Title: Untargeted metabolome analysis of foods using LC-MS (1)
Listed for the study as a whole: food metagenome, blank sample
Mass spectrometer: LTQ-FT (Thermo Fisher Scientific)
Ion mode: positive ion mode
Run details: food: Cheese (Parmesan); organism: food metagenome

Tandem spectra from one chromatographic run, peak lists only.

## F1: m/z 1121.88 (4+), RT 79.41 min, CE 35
peak  M/Z  abundance [%]
1  1869.33  20.72
2  1914.36  100.00
3  1932.62  61.77
4  1946.78  43.38
5  1950.67  19.34
6  1953.40  20.35
7  1971.89  17.35
8  1982.16  20.89
9  1983.37  26.81
10  1987.19  68.36
11  1988.30  78.96
12  1989.98  27.95
13  1998.92  50.83
14  1999.72  72.31

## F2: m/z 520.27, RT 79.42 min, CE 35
peak  M/Z  abundance [%]
1  261.36  3.16
2  335.42  15.37
3  399.22  3.48
4  415.24  23.55
5  502.19  100.00

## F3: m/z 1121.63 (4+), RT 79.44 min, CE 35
peak  M/Z  abundance [%]
1  1837.03  37.23
2  1839.90  28.86
3  1937.81  91.65
4  1950.68  16.76
5  1957.14  32.71
6  1959.29  26.00
7  1965.56  18.18
8  1968.69  100.00
9  1972.34  63.23
10  1975.69  32.15
11  1986.71  15.28
12  1992.84  24.54
13  1995.20  34.42
14  1997.72  19.04

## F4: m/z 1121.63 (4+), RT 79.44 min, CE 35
peak  M/Z  abundance [%]
1  1092.40  11.19
2  1247.89  12.26
3  1348.57  12.78
4  1912.49  15.09
5  1922.03  23.82
6  1931.53  48.00
7  1945.04  18.01
8  1966.17  45.36
9  1977.55  100.00
10  1982.36  9.53
11  1989.45  15.60
12  1991.67  51.07
13  1996.68  13.62
14  1999.45  14.70

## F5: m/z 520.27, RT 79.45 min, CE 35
peak  M/Z  abundance [%]
1  235.57  3.49
2  243.19  8.02
3  261.30  8.97
4  335.28  26.15
5  343.29  3.35
6  366.50  3.50
7  415.28  17.82
8  495.99  4.61
9  501.77  33.96
10  502.40  100.00

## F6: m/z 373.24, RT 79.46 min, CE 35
peak  M/Z  abundance [%]
1  172.98  3.63
2  279.23  7.58
3  283.36  100.00
4  284.37  37.67
5  327.22  3.41
6  332.29  4.42
7  354.53  3.52
8  355.27  22.05

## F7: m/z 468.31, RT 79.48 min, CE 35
peak  M/Z  abundance [%]
1  183.99  26.76
2  417.92  4.61
3  450.34  100.00

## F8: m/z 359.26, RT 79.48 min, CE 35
peak  M/Z  abundance [%]
1  251.40  16.69
2  265.05  6.64
3  315.44  4.25
4  322.98  3.03
5  341.33  100.00

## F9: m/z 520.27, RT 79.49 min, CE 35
peak  M/Z  abundance [%]
1  261.40  3.33
2  334.94  11.27
3  335.55  9.11
4  415.24  29.39
5  446.48  3.22
6  471.63  3.04
7  484.82  3.18
8  502.09  100.00

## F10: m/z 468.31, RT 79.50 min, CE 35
peak  M/Z  abundance [%]
1  184.12  7.56
2  441.20  4.72
3  450.47  100.00

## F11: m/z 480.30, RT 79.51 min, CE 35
peak  M/Z  abundance [%]
1  337.33  28.74
2  338.39  16.88
3  339.31  100.00
4  421.42  3.14
5  462.13  7.23
6  463.12  6.77

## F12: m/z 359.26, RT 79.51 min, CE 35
peak  M/Z  abundance [%]
1  232.68  3.17
2  242.45  3.16
3  247.32  9.62
4  251.29  16.48
5  265.52  4.76
6  295.16  3.57
7  315.37  4.21
8  328.28  3.27
9  341.22  100.00

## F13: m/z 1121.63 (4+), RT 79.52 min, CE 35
peak  M/Z  abundance [%]
1  1912.53  8.27
2  1921.85  23.71
3  1937.10  21.90
4  1941.89  9.64
5  1963.29  12.60
6  1966.37  9.47
7  1969.62  22.90
8  1972.40  16.17
9  1974.88  9.96
10  1986.86  12.74
11  1990.12  100.00
12  1992.38  18.07
13  1993.95  24.17
14  1999.22  18.41

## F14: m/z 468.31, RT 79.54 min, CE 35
peak  M/Z  abundance [%]
1  184.10  15.09
2  450.47  100.00

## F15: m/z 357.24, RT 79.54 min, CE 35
peak  M/Z  abundance [%]
1  229.11  3.14
2  247.22  10.42
3  251.24  20.97
4  265.18  6.10
5  323.13  4.60
6  340.65  13.04
7  341.37  100.00

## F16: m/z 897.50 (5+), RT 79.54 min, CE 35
peak  M/Z  abundance [%]
1  1874.88  27.00
2  1933.85  28.56
3  1937.10  27.56
4  1944.04  83.54
5  1960.31  31.03
6  1964.34  41.02
7  1965.19  56.25
8  1967.11  45.65
9  1969.37  40.77
10  1973.13  48.29
11  1989.48  55.86
12  1991.25  34.79
13  1992.09  34.62
14  1997.17  100.00

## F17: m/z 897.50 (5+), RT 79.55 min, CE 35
peak  M/Z  abundance [%]
1  1844.90  11.70
2  1928.48  18.44
3  1934.16  12.77
4  1938.00  21.39
5  1950.87  43.41
6  1961.81  11.49
7  1983.40  18.48
8  1986.73  15.69
9  1991.59  11.97
10  1992.25  13.00
11  1995.47  100.00
12  1997.54  15.49
13  1998.56  18.19
14  1999.47  12.48

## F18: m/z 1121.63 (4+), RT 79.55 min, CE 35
peak  M/Z  abundance [%]
1  1894.86  23.27
2  1903.77  10.47
3  1938.71  6.98
4  1955.00  17.57
5  1959.63  14.12
6  1960.37  17.36
7  1962.93  10.00
8  1975.51  71.04
9  1981.01  9.47
10  1985.63  15.72
11  1987.26  25.10
12  1988.67  10.18
13  1990.13  18.55
14  1998.74  100.00

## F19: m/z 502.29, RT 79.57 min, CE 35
peak  M/Z  abundance [%]
1  361.34  100.00
2  484.32  13.34
3  485.94  3.69

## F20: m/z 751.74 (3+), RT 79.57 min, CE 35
peak  M/Z  abundance [%]
1  991.04  23.03
2  1863.58  42.11
3  1923.79  16.56
4  1949.61  37.16
5  1953.82  33.72
6  1954.83  19.08
7  1957.15  19.12
8  1960.34  34.38
9  1964.25  17.04
10  1966.68  22.75
11  1968.98  100.00
12  1990.23  22.11
13  1997.73  21.91
14  1999.04  33.94

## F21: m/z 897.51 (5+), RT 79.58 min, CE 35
peak  M/Z  abundance [%]
1  1887.28  38.62
2  1904.45  51.03
3  1911.70  29.74
4  1921.70  24.08
5  1923.95  81.01
6  1928.64  60.60
7  1952.72  89.01
8  1953.79  90.58
9  1962.27  49.56
10  1967.35  59.86
11  1976.36  28.76
12  1987.75  100.00
13  1989.59  34.40
14  1996.02  55.32

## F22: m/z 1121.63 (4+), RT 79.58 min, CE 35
peak  M/Z  abundance [%]
1  1008.33  14.38
2  1248.18  14.11
3  1894.95  11.54
4  1928.38  12.05
5  1942.89  17.25
6  1957.08  37.21
7  1957.87  13.12
8  1975.35  15.54
9  1980.46  26.44
10  1986.24  11.02
11  1988.56  34.50
12  1990.45  11.73
13  1992.98  100.00
14  1998.89  10.41

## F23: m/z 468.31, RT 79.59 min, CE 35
peak  M/Z  abundance [%]
1  184.00  12.05
2  185.08  4.65
3  289.43  3.54
4  450.33  21.58
5  451.45  100.00

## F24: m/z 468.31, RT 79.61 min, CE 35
peak  M/Z  abundance [%]
1  184.26  8.69
2  338.24  3.24
3  451.44  100.00

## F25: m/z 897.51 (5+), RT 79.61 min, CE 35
peak  M/Z  abundance [%]
1  874.00  44.51
2  1858.08  78.12
3  1861.50  81.69
4  1932.12  49.29
5  1937.93  65.33
6  1939.62  75.15
7  1946.49  34.42
8  1956.58  37.65
9  1970.90  48.14
10  1975.32  66.89
11  1979.21  44.09
12  1983.09  62.35
13  1989.00  63.09
14  1993.49  100.00

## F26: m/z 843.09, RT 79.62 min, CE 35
peak  M/Z  abundance [%]
1  467.57  100.00
2  500.60  11.38
3  525.08  27.34
4  540.65  7.64
5  603.65  44.82
6  638.49  13.17
7  682.02  19.58
8  749.01  22.27
9  750.66  26.83

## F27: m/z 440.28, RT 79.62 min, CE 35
peak  M/Z  abundance [%]
1  297.25  3.42
2  299.29  33.30
3  338.35  4.15
4  379.33  7.04
5  394.28  3.67
6  404.96  15.27
7  422.17  100.00
8  423.02  5.38

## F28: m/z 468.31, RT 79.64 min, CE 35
peak  M/Z  abundance [%]
1  184.12  18.01
2  185.11  6.68
3  450.49  17.19
4  451.45  100.00

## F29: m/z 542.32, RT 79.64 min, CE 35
peak  M/Z  abundance [%]
1  254.97  4.12
2  279.57  3.10
3  294.10  4.43
4  299.18  3.73
5  386.33  3.65
6  434.11  3.09
7  502.82  7.76
8  507.21  9.21
9  524.46  100.00

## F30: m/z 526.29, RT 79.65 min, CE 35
peak  M/Z  abundance [%]
1  162.99  7.06
2  212.74  29.08
3  221.36  11.66
4  230.19  6.54
5  237.08  8.75
6  293.27  15.66
7  332.60  33.03
8  355.75  16.53
9  385.32  68.95
10  409.30  7.79
11  449.20  9.95
12  465.53  13.38
13  482.23  17.50
14  508.44  100.00
